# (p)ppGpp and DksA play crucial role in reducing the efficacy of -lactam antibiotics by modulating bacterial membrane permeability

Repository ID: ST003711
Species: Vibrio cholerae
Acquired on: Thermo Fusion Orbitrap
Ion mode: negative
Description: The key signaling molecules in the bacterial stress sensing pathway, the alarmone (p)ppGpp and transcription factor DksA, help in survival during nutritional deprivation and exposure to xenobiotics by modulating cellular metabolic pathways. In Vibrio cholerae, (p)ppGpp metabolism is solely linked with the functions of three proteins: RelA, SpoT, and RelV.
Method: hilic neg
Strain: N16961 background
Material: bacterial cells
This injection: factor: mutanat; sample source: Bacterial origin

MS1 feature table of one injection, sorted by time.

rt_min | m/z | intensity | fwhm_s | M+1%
2.27 | 177.040 | 1.3e4 | 11 | -
2.27 | 201.113 | 1.1e4 | 9 | -
2.27 | 262.039 | 1.1e4 | 9 | -
2.27 | 336.170 | 1.0e4 | 11 | -
2.27 | 159.103 | 8.6e3 | 35 | -
2.27 | 199.134 | 8.0e3 | 35 | -
2.27 | 294.179 | 8.0e3 | 25 | -
2.27 | 173.118 | 6.5e3 | 9 | -
2.30 | 330.700 | 5.6e4 | 20 | -
2.30 | 257.078 | 4.9e4 | 11 | -
2.30 | 406.630 | 3.7e4 | 7 | -
2.30 | 482.559 | 3.4e4 | 9 | -
2.30 | 245.060 | 2.5e4 | 9 | -
2.30 | 186.828 | 2.4e4 | 11 | -
2.30 | 132.868 | 2.4e4 | 37 | -
2.30 | 115.921 | 2.2e4 | 7 | -
2.30 | 410.624 | 2.2e4 | 7 | -
2.30 | 484.557 | 2.1e4 | 7 | -
2.30 | 480.562 | 2.1e4 | 16 | -
2.30 | 262.759 | 2.0e4 | 19 | -
2.30 | 199.072 | 2.0e4 | 11 | -
2.30 | 556.492 | 1.9e4 | 7 | -
2.30 | 316.082 | 1.7e4 | 7 | -
2.30 | 117.929 | 1.5e4 | 20 | -
2.30 | 554.495 | 1.3e4 | 9 | -
2.30 | 158.847 | 1.3e4 | 14 | -
2.30 | 558.489 | 1.3e4 | 9 | -
2.30 | 247.040 | 1.1e4 | 9 | -
2.30 | 171.043 | 1.1e4 | 18 | -
2.30 | 338.689 | 9.9e3 | 14 | -
2.30 | 186.077 | 9.6e3 | 14 | -
2.30 | 630.425 | 9.2e3 | 11 | -
2.30 | 171.077 | 8.1e3 | 20 | -
2.30 | 632.422 | 7.3e3 | 11 | -
2.30 | 136.863 | 6.0e3 | 32 | -
2.30 | 184.062 | 5.6e3 | 12 | -
2.33 | 123.022 | 3.9e4 | 5 | -
2.33 | 316.723 | 3.7e4 | 19 | -
2.33 | 132.900 | 3.7e4 | 23 | -
2.33 | 408.627 | 3.1e4 | 7 | -
2.33 | 336.691 | 3.0e4 | 18 | -
2.33 | 318.720 | 2.8e4 | 23 | -
2.33 | 168.858 | 2.0e4 | 12 | -
2.33 | 314.726 | 2.0e4 | 27 | -
2.33 | 221.950 | 1.8e4 | 7 | -
2.33 | 166.860 | 1.8e4 | 19 | -
2.33 | 136.893 | 1.6e4 | 21 | -
2.33 | 170.024 | 1.6e4 | 12 | -
2.33 | 404.632 | 1.5e4 | 7 | -
2.33 | 286.860 | 1.5e4 | 7 | -
2.33 | 240.793 | 1.4e4 | 27 | -
2.33 | 244.788 | 1.3e4 | 18 | -
2.33 | 392.653 | 1.3e4 | 12 | -
2.33 | 297.244 | 1.3e4 | 57 | -
2.33 | 94.030 | 1.2e4 | 7 | -
2.33 | 282.047 | 9.5e3 | 28 | -
2.33 | 509.934 | 7.6e3 | 12 | -
2.33 | 114.934 | 6.4e3 | 23 | -
2.33 | 542.515 | 5.9e3 | 21 | -
2.33 | 183.103 | 5.6e3 | 34 | -
2.33 | 285.271 | 5.3e3 | 16 | -
2.36 | 355.045 | 5.5e4 | 7 | -
2.36 | 173.005 | 4.9e4 | 28 | -
2.36 | 304.896 | 4.5e4 | 16 | -
2.36 | 197.954 | 4.5e4 | 7 | -
2.36 | 284.863 | 4.3e4 | 7 | -
2.36 | 282.866 | 4.2e4 | 7 | -
2.36 | 179.983 | 4.1e4 | 5 | -
2.36 | 205.986 | 3.9e4 | 7 | -
2.36 | 302.899 | 3.7e4 | 18 | -
2.36 | 266.923 | 3.4e4 | 27 | -
2.36 | 296.019 | 3.3e4 | 7 | -
2.36 | 204.028 | 2.9e4 | 7 | -
2.36 | 80.965 | 2.6e4 | 7 | -
2.36 | 268.920 | 2.3e4 | 27 | -
2.36 | 375.275 | 1.8e4 | 46 | -
2.36 | 135.050 | 1.5e4 | 11 | -
2.36 | 134.865 | 1.2e4 | 34 | -
2.36 | 232.976 | 1.2e4 | 27 | -
2.36 | 403.307 | 9.5e3 | 34 | -
2.36 | 187.025 | 7.8e3 | 9 | -
2.36 | 138.890 | 5.9e3 | 30 | -
2.36 | 164.035 | 5.3e3 | 32 | -
2.36 | 279.088 | 5.0e3 | 7 | -
2.39 | 115.004 | 4.8e4 | 25 | -
2.39 | 137.892 | 2.9e4 | 28 | -
2.39 | 286.891 | 2.1e4 | 25 | -
2.39 | 434.088 | 1.9e4 | 12 | -
2.39 | 181.027 | 1.8e4 | 7 | -
2.39 | 279.097 | 1.5e4 | 25 | -
2.39 | 282.033 | 1.4e4 | 28 | -
2.39 | 162.023 | 1.2e4 | 14 | -
2.39 | 377.120 | 1.1e4 | 21 | -
2.39 | 156.030 | 8.7e3 | 16 | -
2.39 | 146.028 | 7.4e3 | 9 | -
2.39 | 172.021 | 5.2e3 | 9 | -
2.42 | 92.025 | 5.6e4 | 30 | -
2.42 | 242.790 | 2.0e4 | 28 | -
2.42 | 360.998 | 1.9e4 | 30 | -
2.42 | 300.193 | 1.7e4 | 20 | -
2.42 | 240.065 | 1.4e4 | 35 | -
2.42 | 218.983 | 1.4e4 | 7 | -
2.42 | 244.940 | 1.3e4 | 25 | -
2.42 | 234.976 | 1.2e4 | 34 | -
2.42 | 243.028 | 1.1e4 | 11 | -
2.42 | 277.802 | 9.8e3 | 18 | -
2.42 | 394.650 | 6.5e3 | 16 | -
2.45 | 217.003 | 4.2e4 | 34 | -
2.45 | 434.266 | 3.8e4 | 11 | 23
2.45 | 374.245 | 3.6e4 | 11 | -
2.45 | 322.989 | 2.2e4 | 28 | -
2.45 | 474.222 | 2.1e4 | 14 | -
2.45 | 420.251 | 1.3e4 | 14 | -
2.45 | 459.203 | 9.9e3 | 12 | -
2.45 | 394.803 | 8.2e3 | 21 | -
2.45 | 607.999 | 7.9e3 | 23 | -
2.45 | 158.995 | 7.3e3 | 16 | -
2.45 | 203.056 | 6.5e3 | 19 | -
2.45 | 136.040 | 6.3e3 | 30 | -
2.45 | 372.276 | 6.3e3 | 16 | -
2.48 | 341.039 | 5.1e4 | 27 | -
2.48 | 199.805 | 4.6e4 | 34 | -
2.48 | 213.889 | 3.0e4 | 9 | -
2.48 | 278.981 | 1.3e4 | 28 | -
2.48 | 195.087 | 1.3e4 | 19 | -
2.48 | 201.026 | 1.0e4 | 32 | -
2.48 | 135.012 | 9.9e3 | 25 | -
2.48 | 279.083 | 9.4e3 | 23 | -
2.48 | 153.030 | 8.3e3 | 28 | -
2.48 | 243.015 | 7.7e3 | 21 | -
2.48 | 134.866 | 7.4e3 | 32 | -
2.48 | 426.904 | 7.0e3 | 25 | -
2.48 | 428.901 | 6.5e3 | 21 | -
2.48 | 666.880 | 5.4e3 | 19 | -
2.51 | 189.034 | 4.3e4 | 9 | -
2.51 | 263.019 | 2.9e4 | 11 | -
2.51 | 243.968 | 2.7e4 | 7 | -
2.51 | 187.001 | 2.5e4 | 9 | -
2.51 | 172.986 | 2.1e4 | 7 | -
2.51 | 164.954 | 2.0e4 | 7 | -
2.51 | 215.886 | 1.8e4 | 11 | -
2.51 | 286.068 | 1.7e4 | 27 | -
2.51 | 147.030 | 1.6e4 | 12 | -
2.51 | 146.983 | 1.5e4 | 7 | -
2.51 | 356.121 | 1.3e4 | 9 | -
2.51 | 155.046 | 1.3e4 | 9 | -
2.51 | 336.952 | 1.2e4 | 9 | -
2.51 | 279.093 | 1.1e4 | 27 | -
2.51 | 325.065 | 1.1e4 | 25 | -
2.51 | 142.020 | 9.0e3 | 32 | -
2.51 | 312.819 | 6.3e3 | 7 | -
2.51 | 346.928 | 6.3e3 | 20 | -
2.51 | 209.854 | 5.5e3 | 16 | -
2.51 | 236.971 | 5.2e3 | 14 | -
2.53 | 329.110 | 4.6e4 | 9 | -
2.53 | 103.040 | 4.1e4 | 9 | -
2.53 | 281.088 | 2.7e4 | 27 | -
2.53 | 227.104 | 2.4e4 | 7 | -
2.53 | 118.918 | 2.0e4 | 41 | -
2.53 | 371.050 | 1.2e4 | 9 | -
2.53 | 311.099 | 1.2e4 | 7 | -
2.53 | 201.802 | 1.0e4 | 32 | -
2.53 | 264.073 | 7.0e3 | 19 | -
2.53 | 243.109 | 5.9e3 | 25 | -
2.56 | 136.028 | 5.9e4 | 27 | -
2.56 | 221.067 | 4.1e4 | 27 | -
2.56 | 152.035 | 3.8e4 | 188 | -
2.56 | 244.060 | 3.3e4 | 25 | -
2.56 | 176.002 | 2.1e4 | 7 | -
2.56 | 171.947 | 1.9e4 | 16 | -
2.56 | 420.072 | 1.6e4 | 7 | -
2.56 | 278.984 | 9.0e3 | 9 | -
2.56 | 356.829 | 8.0e3 | 16 | -
2.56 | 278.996 | 7.8e3 | 16 | -
2.56 | 502.834 | 7.1e3 | 23 | -
2.56 | 308.062 | 5.6e3 | 21 | -
2.56 | 405.901 | 5.4e3 | 16 | -
2.56 | 504.831 | 4.8e3 | 11 | -
2.59 | 330.204 | 5.0e4 | 12 | -
2.59 | 280.036 | 4.4e4 | 28 | -
2.59 | 233.008 | 3.1e4 | 25 | -
2.59 | 352.972 | 3.1e4 | 27 | -
2.59 | 354.969 | 2.1e4 | 27 | -
2.59 | 324.986 | 2.0e4 | 28 | -
2.59 | 487.132 | 1.7e4 | 23 | -
2.59 | 474.173 | 1.5e4 | 7 | -
2.59 | 140.035 | 1.2e4 | 30 | -
2.59 | 280.284 | 9.5e3 | 23 | -
2.59 | 217.034 | 9.4e3 | 23 | -
2.59 | 466.857 | 9.0e3 | 21 | -
2.59 | 374.954 | 8.5e3 | 21 | -
2.59 | 358.826 | 8.4e3 | 18 | -
2.59 | 422.072 | 8.0e3 | 23 | -
2.59 | 342.043 | 7.7e3 | 20 | -
2.59 | 242.057 | 5.7e3 | 16 | -
2.59 | 650.700 | 5.2e3 | 18 | -
2.59 | 432.759 | 5.2e3 | 9 | -
2.62 | 210.961 | 4.2e4 | 23 | -
2.62 | 390.928 | 2.4e4 | 28 | -
2.62 | 192.990 | 2.4e4 | 25 | -
2.62 | 185.057 | 2.2e4 | 11 | -
2.62 | 132.012 | 2.1e4 | 14 | -
2.62 | 434.004 | 1.3e4 | 32 | -
2.62 | 490.989 | 1.1e4 | 18 | -
2.62 | 401.241 | 1.1e4 | 12 | -
2.62 | 523.109 | 8.6e3 | 16 | -
2.62 | 425.001 | 7.7e3 | 18 | -
2.62 | 414.972 | 7.4e3 | 21 | -
2.62 | 356.966 | 5.6e3 | 14 | -
2.62 | 394.922 | 5.6e3 | 20 | -
2.62 | 359.716 | 5.3e3 | 14 | -
2.65 | 309.026 | 3.1e4 | 20 | -
2.65 | 417.057 | 2.3e4 | 14 | -
2.65 | 255.822 | 2.0e4 | 25 | -
2.65 | 322.154 | 1.8e4 | 9 | -
2.65 | 202.987 | 1.2e4 | 28 | -
2.65 | 292.926 | 1.1e4 | 16 | -
2.65 | 400.956 | 1.1e4 | 20 | -
2.65 | 311.050 | 1.1e4 | 14 | -
2.65 | 347.073 | 9.9e3 | 21 | -
2.65 | 259.816 | 8.8e3 | 21 | -
2.65 | 301.021 | 8.0e3 | 20 | -
2.65 | 568.164 | 7.9e3 | 12 | -
2.65 | 530.247 | 6.5e3 | 7 | -
2.65 | 376.951 | 6.3e3 | 16 | -
2.65 | 492.987 | 6.3e3 | 9 | -
2.65 | 525.088 | 6.0e3 | 14 | -
2.65 | 294.050 | 5.7e3 | 20 | -
2.65 | 286.925 | 4.9e3 | 9 | -
2.68 | 128.959 | 5.6e4 | 20 | -
2.68 | 218.993 | 3.9e4 | 16 | -
2.68 | 110.025 | 3.7e4 | 28 | -
2.68 | 153.868 | 3.4e4 | 18 | -
2.68 | 307.061 | 2.8e4 | 30 | -
2.68 | 91.003 | 2.6e4 | 14 | -
2.68 | 155.866 | 2.4e4 | 18 | -
2.68 | 257.819 | 2.3e4 | 23 | -
2.68 | 392.925 | 2.2e4 | 25 | -
2.68 | 318.992 | 2.2e4 | 25 | -
2.68 | 267.072 | 2.0e4 | 27 | -
2.68 | 151.026 | 1.9e4 | 9 | -
2.68 | 405.079 | 1.6e4 | 18 | -
2.68 | 112.988 | 1.1e4 | 11 | -
2.68 | 265.120 | 1.0e4 | 7 | -
2.68 | 203.019 | 9.8e3 | 20 | -
2.68 | 408.056 | 8.8e3 | 16 | -
2.68 | 464.860 | 8.1e3 | 14 | -
2.68 | 102.957 | 7.9e3 | 16 | -
2.68 | 328.079 | 7.3e3 | 14 | -
2.68 | 140.986 | 6.8e3 | 11 | -
2.71 | 377.084 | 1.2e4 | 9 | -
2.71 | 194.987 | 7.8e3 | 20 | -
2.71 | 124.040 | 7.7e3 | 32 | -
2.71 | 130.957 | 5.2e3 | 11 | -
2.74 | 372.070 | 4.8e4 | 7 | -
2.74 | 358.055 | 4.2e4 | 7 | -
2.74 | 133.014 | 3.3e4 | 18 | -
2.74 | 497.888 | 3.2e4 | 9 | -
2.74 | 495.891 | 3.0e4 | 9 | -
2.74 | 374.019 | 2.8e4 | 7 | -
2.74 | 332.052 | 2.7e4 | 9 | -
2.74 | 405.985 | 2.0e4 | 7 | -
2.74 | 571.821 | 1.9e4 | 9 | -
2.74 | 384.003 | 1.9e4 | 7 | -
2.74 | 499.886 | 1.8e4 | 7 | -
2.74 | 448.088 | 1.7e4 | 7 | -
2.74 | 386.000 | 1.6e4 | 7 | -
2.74 | 434.935 | 1.4e4 | 7 | -
2.74 | 481.914 | 1.3e4 | 9 | -
2.74 | 326.209 | 1.3e4 | 14 | -
2.74 | 541.190 | 1.1e4 | 7 | -
2.74 | 569.824 | 1.1e4 | 9 | -
2.74 | 573.818 | 1.0e4 | 9 | -
2.74 | 599.196 | 1.0e4 | 7 | -
2.74 | 479.917 | 9.0e3 | 7 | -
2.74 | 91.030 | 5.9e3 | 21 | -
2.74 | 356.017 | 4.8e3 | 7 | -
2.77 | 316.188 | 3.8e4 | 12 | -
2.77 | 161.009 | 3.5e4 | 32 | -
2.77 | 202.072 | 3.2e4 | 7 | -
2.77 | 398.028 | 1.4e4 | 32 | -
2.77 | 120.928 | 1.2e4 | 20 | -
2.80 | 118.931 | 3.9e4 | 20 | -
2.80 | 303.025 | 1.4e4 | 32 | -
2.80 | 119.947 | 1.3e4 | 32 | -
2.80 | 196.025 | 7.4e3 | 37 | -
2.80 | 267.048 | 7.1e3 | 16 | -
2.80 | 108.021 | 5.9e3 | 34 | -
2.83 | 292.036 | 5.6e4 | 7 | -
2.83 | 281.099 | 4.5e4 | 7 | -
2.83 | 199.038 | 4.1e4 | 9 | -
2.83 | 357.214 | 4.1e4 | 12 | 17
2.83 | 99.009 | 4.0e4 | 9 | -
2.83 | 387.225 | 3.9e4 | 7 | -
2.83 | 421.110 | 3.0e4 | 9 | -
2.83 | 322.141 | 9.1e3 | 7 | -
2.83 | 309.095 | 8.6e3 | 25 | -
2.83 | 305.099 | 6.8e3 | 11 | -
2.83 | 305.022 | 6.7e3 | 23 | -
2.83 | 329.085 | 6.3e3 | 18 | -
2.86 | 492.214 | 5.9e4 | 7 | -
2.86 | 144.030 | 5.7e4 | 9 | -
2.86 | 147.030 | 5.2e4 | 9 | -
2.86 | 272.162 | 4.9e4 | 7 | -
2.86 | 261.125 | 4.4e4 | 7 | -
2.86 | 327.095 | 3.8e4 | 9 | -
2.86 | 444.247 | 3.5e4 | 9 | -
2.86 | 103.040 | 3.5e4 | 7 | -
2.86 | 126.020 | 3.3e4 | 11 | -
2.86 | 332.183 | 3.1e4 | 7 | -
2.86 | 326.130 | 2.9e4 | 7 | -
2.86 | 400.199 | 2.4e4 | 7 | -
2.86 | 414.236 | 2.2e4 | 7 | -
2.86 | 232.119 | 2.2e4 | 7 | -
2.86 | 156.067 | 2.1e4 | 7 | -
2.86 | 143.035 | 2.0e4 | 7 | -
2.86 | 99.045 | 1.8e4 | 9 | -
2.86 | 155.035 | 1.7e4 | 9 | -
2.86 | 292.130 | 1.7e4 | 11 | -
2.86 | 85.029 | 1.5e4 | 23 | -
2.86 | 458.262 | 1.3e4 | 7 | -
2.86 | 144.066 | 1.3e4 | 11 | -
2.86 | 100.040 | 1.2e4 | 7 | -
2.86 | 211.082 | 9.5e3 | 25 | -
2.86 | 82.030 | 7.3e3 | 51 | -
2.89 | 173.057 | 5.9e4 | 7 | -
2.89 | 329.183 | 4.9e4 | 7 | -
2.89 | 315.168 | 4.6e4 | 9 | -
2.89 | 328.188 | 4.3e4 | 7 | -
2.89 | 229.083 | 4.3e4 | 7 | -
2.89 | 203.104 | 4.2e4 | 5 | -
2.89 | 298.177 | 3.9e4 | 7 | -
2.89 | 392.183 | 3.8e4 | 7 | -
2.89 | 142.051 | 3.6e4 | 11 | -
2.89 | 565.263 | 3.2e4 | 7 | -
2.89 | 301.152 | 2.8e4 | 7 | -
2.89 | 171.066 | 2.7e4 | 12 | -
2.89 | 278.115 | 2.7e4 | 7 | -
2.89 | 129.019 | 2.6e4 | 11 | -
2.89 | 457.267 | 2.3e4 | 7 | -
2.89 | 314.172 | 2.3e4 | 9 | -
2.89 | 221.093 | 2.1e4 | 5 | -
2.89 | 357.001 | 2.0e4 | 7 | -
2.89 | 245.078 | 2.0e4 | 27 | -
2.89 | 515.283 | 1.7e4 | 7 | -
2.89 | 500.273 | 1.6e4 | 7 | -
2.89 | 332.162 | 1.6e4 | 11 | -
2.89 | 292.050 | 1.4e4 | 7 | -
2.89 | 173.045 | 1.4e4 | 9 | -
2.89 | 192.051 | 1.4e4 | 14 | -
2.89 | 127.040 | 1.4e4 | 11 | -
2.89 | 224.056 | 1.2e4 | 9 | -
2.89 | 127.076 | 1.0e4 | 20 | -
2.89 | 180.949 | 1.0e4 | 12 | -
2.89 | 341.183 | 9.8e3 | 11 | -
2.89 | 386.205 | 8.7e3 | 9 | -
2.89 | 528.304 | 7.9e3 | 7 | -
2.89 | 202.996 | 7.6e3 | 9 | -
2.89 | 599.342 | 7.2e3 | 7 | -
2.89 | 280.107 | 7.1e3 | 11 | -
2.92 | 358.199 | 5.0e4 | 9 | -
2.92 | 301.141 | 4.9e4 | 7 | -
2.92 | 225.098 | 4.3e4 | 25 | -
2.92 | 262.039 | 4.0e4 | 12 | -
2.92 | 507.221 | 3.4e4 | 7 | -
2.92 | 178.952 | 3.2e4 | 14 | -
2.92 | 103.004 | 3.0e4 | 30 | -
2.92 | 372.214 | 2.7e4 | 9 | -
2.92 | 173.093 | 2.7e4 | 7 | -
2.92 | 163.061 | 2.7e4 | 23 | -
2.92 | 281.055 | 2.5e4 | 16 | -
2.92 | 246.044 | 2.2e4 | 7 | -
2.92 | 164.058 | 2.1e4 | 18 | -
2.92 | 375.189 | 1.6e4 | 7 | -
2.92 | 230.103 | 1.6e4 | 7 | -
2.92 | 72.993 | 1.5e4 | 18 | -
2.92 | 443.251 | 1.4e4 | 7 | -
2.92 | 207.051 | 1.4e4 | 14 | -
2.92 | 243.028 | 1.4e4 | 12 | -
2.92 | 429.236 | 1.3e4 | 9 | -
2.92 | 415.220 | 1.1e4 | 12 | -
2.92 | 248.174 | 7.7e3 | 156 | -
2.92 | 289.052 | 7.2e3 | 12 | -
2.92 | 199.049 | 6.4e3 | 20 | -
2.95 | 287.055 | 2.6e4 | 18 | -
2.95 | 216.088 | 2.3e4 | 7 | -
2.95 | 276.103 | 1.8e4 | 7 | -
2.95 | 375.131 | 1.5e4 | 28 | -
2.95 | 223.082 | 1.4e4 | 25 | -
2.95 | 171.077 | 1.3e4 | 7 | -
2.95 | 162.042 | 1.2e4 | 20 | -
2.95 | 186.965 | 1.1e4 | 9 | -
2.95 | 325.011 | 8.2e3 | 32 | -
2.95 | 349.056 | 7.8e3 | 11 | -
2.95 | 122.033 | 7.7e3 | 69 | -
2.95 | 167.877 | 6.0e3 | 97 | -
2.98 | 345.178 | 5.6e4 | 12 | 16
2.98 | 289.000 | 5.3e4 | 7 | -
2.98 | 113.024 | 4.5e4 | 46 | -
2.98 | 71.014 | 4.0e4 | 23 | -
